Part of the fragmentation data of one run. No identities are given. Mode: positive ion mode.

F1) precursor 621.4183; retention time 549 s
++++ >50% | 621.4189
+++ 20-50% | 236.0932 286.9349 331.1281 380.7576 417.2159 434.2951 439.7957 468.2744 476.7280 480.3505 496.3376 520.4753 552.3522 576.8864 577.3406 582.1953 587.1618 618.8343 619.3961
++ 5-20% | 196.9339 332.1937

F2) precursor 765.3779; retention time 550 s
++++ >50% | 108.0841 207.0341 664.3227 685.4254
+++ 20-50% | 102.9707 330.2485 347.9789 420.1153 434.2410 552.1876 583.3867 592.2288 595.2288 605.9105 635.9130 663.4477 686.4420 696.3062 725.4005 726.3769 727.3813 729.3940

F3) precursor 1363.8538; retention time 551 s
++++ >50% | 701.4062
+++ 20-50% | 702.4023
++ 5-20% | 226.9481 607.3839 686.5249 701.9213 703.3986 705.3917
+ <5% | 175.0362 326.8177 394.3729 429.8228 476.3803 483.8026 535.3047 608.4089 626.3927 642.2829 645.2068 646.3549 668.7388 703.5136

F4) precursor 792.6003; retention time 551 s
++++ >50% | 130.1587 685.4305
+++ 20-50% | 122.0992 129.1070 130.1017 131.1575 203.0868 277.8213 307.1046 351.7165 380.7497 439.2072 480.7822 495.2733 551.3317 573.1254 628.8608 686.4301 713.0012 715.9431 789.5245 790.1846

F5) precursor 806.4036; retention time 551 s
++++ >50% | 608.2458 648.2876 664.3135
+++ 20-50% | 147.0916 148.1111 552.1816 555.1943 593.2182 594.2197 595.2223 608.2806 609.2574 663.3065 665.3185 666.3166 667.3021 667.3197 765.3732 767.3615 804.1940
++ 5-20% | 647.2773 649.3058

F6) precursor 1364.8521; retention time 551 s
++++ >50% | 701.4056
+++ 20-50% | 663.4418 702.4117 703.4084
++ 5-20% | 347.8934 495.2563 536.8989 551.3312 607.3909 608.3850 645.3610 664.4508 685.4391 686.4255 700.3187 702.0844 704.4240 839.4181
+ <5% | 443.3419 579.1636 590.3148 703.1817

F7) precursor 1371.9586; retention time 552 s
++++ >50% | 663.4507 664.4509
+++ 20-50% | 495.2655 496.2665 551.3271 607.3920 608.3989
++ 5-20% | 300.2924 376.8294 448.8867 506.0462 552.3212 553.3298 606.5668 607.7880 609.3870 665.4607 685.4445 701.3921 703.4008 708.5106 709.5096

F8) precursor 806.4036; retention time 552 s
++++ >50% | 664.3134
+++ 20-50% | 98.0721 145.1107 147.0898 238.9025 488.2251 593.2283 594.2144 648.2800 650.2894 665.3195 666.3006 667.3181 721.3709 766.3843
++ 5-20% | 145.9631 420.1110 432.1198 552.1727 608.2963 610.2449 774.4911

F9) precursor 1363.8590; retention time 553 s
++++ >50% | 701.4067
+++ 20-50% | 702.4025
++ 5-20% | 80.9720 495.2819 552.3287 663.4399 685.4163 685.4507 698.4664 701.6260 703.4067 703.4174 704.4089
+ <5% | 396.0624 484.8933 490.9647 558.9861 607.3967 635.2106 686.4422 704.5098 1287.1804

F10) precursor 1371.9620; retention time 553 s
++++ >50% | 495.2695 551.3268 607.3895 663.4576 664.4531
+++ 20-50% | 496.2561 552.3304 608.3875 609.3976 665.4662 708.5080
++ 5-20% | 439.2281 455.3662 506.6914 510.2144 535.5027 663.5363 685.4104 686.4311 703.4490 709.5071 710.5113

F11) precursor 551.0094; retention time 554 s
++++ >50% | 115.9638 117.9600
+++ 20-50% | 140.9644 166.9428 170.9422 178.8885 184.8957 186.0423 201.9708 207.0943 209.7896 222.1076 227.9278 259.9200 329.9701 341.0928 350.0277 410.8697 439.3449 454.9331 529.8710 545.9530

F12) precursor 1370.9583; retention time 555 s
++++ >50% | 663.4561
+++ 20-50% | 495.2557 551.3293 607.3843 664.4545 685.4381 702.4026 708.5124
++ 5-20% | 376.3237 496.2668 552.3268 553.3536 608.3900 656.5452 663.2993 666.5120 701.3991 703.3913 704.4052 706.4211 710.5544 711.0892

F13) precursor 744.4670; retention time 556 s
++++ >50% | 685.4395 686.4517
+++ 20-50% | 131.0410 225.7560 228.0344 287.0056 287.0326 299.0556 411.2449 416.0335 416.2771 427.7950 449.2622 457.6539 518.3295 531.2507 549.7216 551.3159 552.3566 645.6213 671.5209 677.4704

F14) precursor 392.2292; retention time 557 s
++++ >50% | 251.0125 269.0273 305.0482
+++ 20-50% | 92.0572 102.9213 102.9404 119.0897 126.9788 139.0099 147.1151 212.9602 220.9435 243.0273 248.9883 252.0082 256.9062 287.0300 293.0663 296.0860 306.0507 306.9896 311.0682

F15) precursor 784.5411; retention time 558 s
++++ >50% | 122.0958
+++ 20-50% | 106.0737 122.9033 123.0905 241.8435 260.0452 293.1855 345.3296 430.2109 495.2592 546.0927 685.4288 709.1378 710.8507 747.4131 765.4122 782.9619
++ 5-20% | 109.0980 330.9181 418.8885 437.7196 748.4180

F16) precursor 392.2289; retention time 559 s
++++ >50% | 147.1176 251.0193 287.0339 305.0464
+++ 20-50% | 117.0719 132.0921 145.1086 161.1337 165.0633 214.9146 230.9866 268.9726 269.0239 311.0728
++ 5-20% | 102.9268 133.1033 148.1173 152.0588 165.0249 174.1396 309.0962 312.0847

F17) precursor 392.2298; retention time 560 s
++++ >50% | 147.1170
+++ 20-50% | 269.0241 270.0197 287.0358
++ 5-20% | 105.8934 107.9308 147.0377 160.9215 176.9400 208.9258 225.0300 232.9313 250.9348 251.0106 253.9797 268.9660 279.9487 307.8935 318.8860 325.0936 326.3683 365.0847

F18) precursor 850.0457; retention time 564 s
++++ >50% | 808.0046 808.9869
+++ 20-50% | 184.1146 214.9135 216.0453 351.2430 375.7336 411.9439 432.9898 569.3727 594.9332 601.0852 608.8296 619.1664 620.7126 635.9789 675.9956 693.9927 766.3605 790.0063 818.6176 850.0574

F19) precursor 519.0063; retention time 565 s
++++ >50% | 143.0208 157.0994 180.1047 192.8885 268.9695 276.0795 319.9464 372.8497 376.7916 383.8285 394.3221 415.7826 429.3367 430.2982 433.9213 445.7936 454.1318 464.8101 476.7330 506.7549 508.7058 511.2452

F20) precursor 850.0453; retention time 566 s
++++ >50% | 808.0015
+++ 20-50% | 529.5643 636.7015 641.6579 664.2636 745.0225 746.0169 758.0300 808.9911
++ 5-20% | 161.0351 179.0004 430.9667 531.2511 564.0327 564.0705 566.1996 628.2424 654.1355 681.7930 695.9651 711.2647 791.8867

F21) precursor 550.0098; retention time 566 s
++++ >50% | 115.9590 133.9736 136.9921 214.9201 299.9203 393.8397 443.4681 454.2797
+++ 20-50% | 117.9638 166.9390 182.9846 318.8825 323.7523 344.8378 347.9858 387.2867 395.3856 410.6762 413.7878 414.7884 419.6995 456.9477

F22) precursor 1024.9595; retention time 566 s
++++ >50% | 800.6650 1001.9496 1003.9318
+++ 20-50% | 255.1419 430.0211 492.3904 528.8867 726.0440 741.6310 751.8777 808.6821 844.0327 860.7153 863.6198 915.9241 943.9479 983.9604 986.9230 996.0918 998.3859 1002.9514 1003.8710

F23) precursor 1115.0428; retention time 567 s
++++ >50% | 194.0356
+++ 20-50% | 196.0362
++ 5-20% | 111.0546 126.8398 154.9661 164.0241 176.0220 178.0191 184.0199 192.0183 202.0161 206.0274 214.9174 268.9626 299.9134 431.1113 532.7751 538.6809 570.6886 895.1058 897.1971 980.0756

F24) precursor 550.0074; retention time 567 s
++++ >50% | 115.9604
+++ 20-50% | 56.0687 100.0969 104.9819 116.9581 133.9713 149.9480 175.9961 236.8920 293.9357 312.8901 319.9318 321.9271 397.3469 399.9378 408.9356 411.9315 426.1378 445.7342 445.7720 454.9247 540.7153

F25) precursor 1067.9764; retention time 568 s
++++ >50% | 164.9811 166.9813 1067.9639
+++ 20-50% | 113.8999 122.9629 150.9930 174.9815 327.8693 413.9497 499.8601 530.2972 592.1058 624.6058 710.4315 737.5820 922.0117 979.9385 983.7553 1001.9232 1002.9188 1005.9339 1040.9462

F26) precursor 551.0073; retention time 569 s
++++ >50% | 115.9606
+++ 20-50% | 113.9637 166.9386 179.9736 184.9498 192.1784 216.9558 219.9114 245.9338 268.0103 283.7946 284.2374 304.8660 308.9504 331.9615 387.4433 397.4857 408.3199 463.9601 473.8858 545.9403
++ 5-20% | 277.8711

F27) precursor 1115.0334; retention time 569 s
++++ >50% | 194.0346 196.0330
+++ 20-50% | 178.0164 652.1007 971.4213
++ 5-20% | 60.0289 105.8770 140.9100 152.9878 186.9174 193.1177 540.0814 542.9112 594.7288 690.0966 834.2886 884.6147 901.1180 909.0338 909.1718 953.6072 955.8457

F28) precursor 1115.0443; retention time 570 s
++++ >50% | 194.0347 196.0325
++ 5-20% | 92.9625 118.9701 127.0752 192.0049 192.8936 193.9039 195.0398 196.0995 197.0399 213.1033 501.3471 551.3606 555.9689 599.7919 691.7703 699.5659 729.6033 778.7676 907.4738 993.7367

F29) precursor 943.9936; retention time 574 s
++++ >50% | 943.9921
+++ 20-50% | 207.9860 346.0510 420.2989 433.4823 467.2928 497.7263 691.9486 698.1981 706.2571 710.6381 718.6777 771.5919 777.9628 782.8278 817.4385 820.5541 822.9390 922.0416
++ 5-20% | 432.7699 778.7291 820.9418

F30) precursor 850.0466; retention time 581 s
++++ >50% | 807.9988
+++ 20-50% | 319.9530 334.9854 340.9164 492.4034 535.6915 543.9644 607.9551 643.1810 676.0060 693.9915 809.0037
++ 5-20% | 236.9593 409.3421 441.0026 464.7321 625.7353 639.6929 648.4464 714.4474 744.9949 764.7351

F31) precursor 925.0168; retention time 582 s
++++ >50% | 922.0077
+++ 20-50% | 923.0107
++ 5-20% | 250.9150 565.9544 677.9791 789.9958
+ <5% | 155.9835 175.9825 229.9202 232.9219 247.9306 319.9245 321.9333 431.9500 451.9443 454.9310 545.9527 566.9622 657.9778 675.9816 680.0009 790.9919

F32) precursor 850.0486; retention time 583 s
++++ >50% | 807.9969
+++ 20-50% | 370.0833 370.9798 665.2844 667.7611 693.9688 801.8758 809.0059
++ 5-20% | 196.9729 216.9499 319.9281 328.9801 433.9424 439.9958 505.3705 523.9500 543.9736 581.9693 584.0075 644.3879 683.8782 794.6779

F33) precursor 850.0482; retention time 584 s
++++ >50% | 807.9952
+++ 20-50% | 165.9465 192.9545 220.0301 235.0087 492.7125 531.6776 543.9696 544.9675 635.7172 675.9794 721.4656
++ 5-20% | 187.9583 493.8795 563.9473 563.9851 598.1458 603.8007 656.6472 675.9431 718.4963 808.9992

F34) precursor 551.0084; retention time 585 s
++++ >50% | 115.9582 117.9586
+++ 20-50% | 89.8987 113.9646 131.9631 170.9786 256.9763 276.9760 285.0197 320.9649 339.2280 340.8612 357.9738 367.4461 368.2249 386.4761 395.4684 432.9314 441.9854 442.5337 451.9635 469.2826

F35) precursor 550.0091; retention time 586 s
++++ >50% | 115.9603
+++ 20-50% | 113.9674 117.9562 119.9556 133.0284 133.9735 166.9402 168.9392 185.9500 201.9595 250.9090 250.9784 268.9272 287.9641 299.9306 308.9560 331.7404 343.9254 431.7809 471.9597 526.0067 545.9065

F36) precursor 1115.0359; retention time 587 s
++++ >50% | 194.0348 196.0323
+++ 20-50% | 137.9956 148.9844 559.0285 569.4767 771.6141 790.2407
++ 5-20% | 66.0997 118.9615 195.0367 197.1266 199.0595 454.9543 583.9782 594.7725 618.9579 633.6515 822.2028 878.5103 944.0066 982.8378

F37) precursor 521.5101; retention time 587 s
++++ >50% | 161.9481 165.9337 168.9780 169.9781 187.9774 206.8538 256.8296 303.8764 307.9912 320.9186 321.8999 321.9606 342.9148 343.1286 354.0271 361.2538 374.8927 380.9595 394.8513 403.2203 418.7010 462.9961

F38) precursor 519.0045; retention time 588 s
++++ >50% | 129.9633 143.0111 168.9237 183.9093 208.9747 216.9588 230.9018 256.9586 286.1904 293.8334 318.9287 320.9211 331.9943 342.8228 343.3131 345.0855 432.9316 460.3913 507.4984 509.1048 516.9397
+++ 20-50% | 150.9196

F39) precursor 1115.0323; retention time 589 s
++++ >50% | 194.0359
+++ 20-50% | 196.0298 208.9977 820.6001
++ 5-20% | 72.0467 135.9737 139.9077 153.1799 176.8341 190.0324 192.0047 192.0350 193.1426 194.1258 195.0410 204.0325 456.9221 502.0073 508.4763 548.3881 736.8689 851.8045

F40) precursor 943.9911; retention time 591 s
++++ >50% | 943.9904
+++ 20-50% | 140.0725 311.1252 426.8528 451.8267 599.7727 601.7777 657.9586 718.5923 749.3091 751.0645 843.3386 901.9905 922.0175
++ 5-20% | 107.9638 190.9443 453.9317 455.9439 657.6115 737.8414 886.9426 905.6045

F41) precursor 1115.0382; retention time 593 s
++++ >50% | 194.0353 196.0323
+++ 20-50% | 197.0434 226.9686 386.4212 536.9311 546.3852 736.6304 986.6656
++ 5-20% | 151.0148 161.1613 164.0112 195.0382 215.9601 221.9947 672.8467 695.9959 750.6495 856.8881 880.9359 898.3652 931.9914

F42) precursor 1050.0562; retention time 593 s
++++ >50% | 108.0237 126.0340 130.0540 132.1116 596.4770 1005.9177
+++ 20-50% | 114.1038 129.0500 132.9066 152.9951 504.2970 506.2790 622.6867 642.7416 720.8024 748.9055 757.5579 866.6102 922.0290 927.7880 929.9448 1028.8440

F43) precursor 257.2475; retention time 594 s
++++ >50% | 183.9118 199.1268 218.9390
+++ 20-50% | 132.9066 160.9137 165.9079 167.9166 175.8059 179.9094 186.9391 211.0598

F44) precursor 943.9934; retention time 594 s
++++ >50% | 943.9948
+++ 20-50% | 58.9925 133.9873 149.0257 395.9910 424.4957 437.1864 442.4624 451.4839 493.4947 498.4814 499.4861 524.7520 637.9622 688.7010 688.7585 712.6662 730.9642 747.9421 814.0105
++ 5-20% | 280.1050 442.9775

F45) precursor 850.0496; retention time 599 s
++++ >50% | 807.9976 809.0217
+++ 20-50% | 158.9581 248.9079 349.4135 355.9057 432.9314 481.9525 563.9595 580.5298 621.3121 635.9732 679.5079
++ 5-20% | 236.9501 250.9185 319.9317 320.9114 357.9287 578.3164 579.9689 697.9930 789.9888

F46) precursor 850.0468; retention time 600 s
++++ >50% | 807.9984
+++ 20-50% | 153.0001 643.7921 675.9908 808.9976
++ 5-20% | 107.9679 254.9638 278.3225 299.9299 318.9179 328.9766 348.9784 391.7489 412.9055 450.1318 490.7795 523.9364 543.9505 592.0428 620.8509 626.0790 756.6384

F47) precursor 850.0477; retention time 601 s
++++ >50% | 808.0063
+++ 20-50% | 78.9627 176.0332 206.9742 212.9351 280.1587 308.9598 343.9184 348.9825 373.3339 451.9598 528.8091 529.0838 552.9984 557.8391 596.8232 623.8157 639.2054 675.9918 780.3359 808.0643 809.0111

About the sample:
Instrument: maXis
Preparation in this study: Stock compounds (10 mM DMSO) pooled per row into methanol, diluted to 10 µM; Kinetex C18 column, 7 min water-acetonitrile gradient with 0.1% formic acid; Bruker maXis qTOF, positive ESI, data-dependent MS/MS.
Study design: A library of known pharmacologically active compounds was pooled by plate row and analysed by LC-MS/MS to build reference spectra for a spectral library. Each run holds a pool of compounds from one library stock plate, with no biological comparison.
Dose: 10 µM
Extract: methanol
Run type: standard
Title: NIH Pharmacologically Active Library
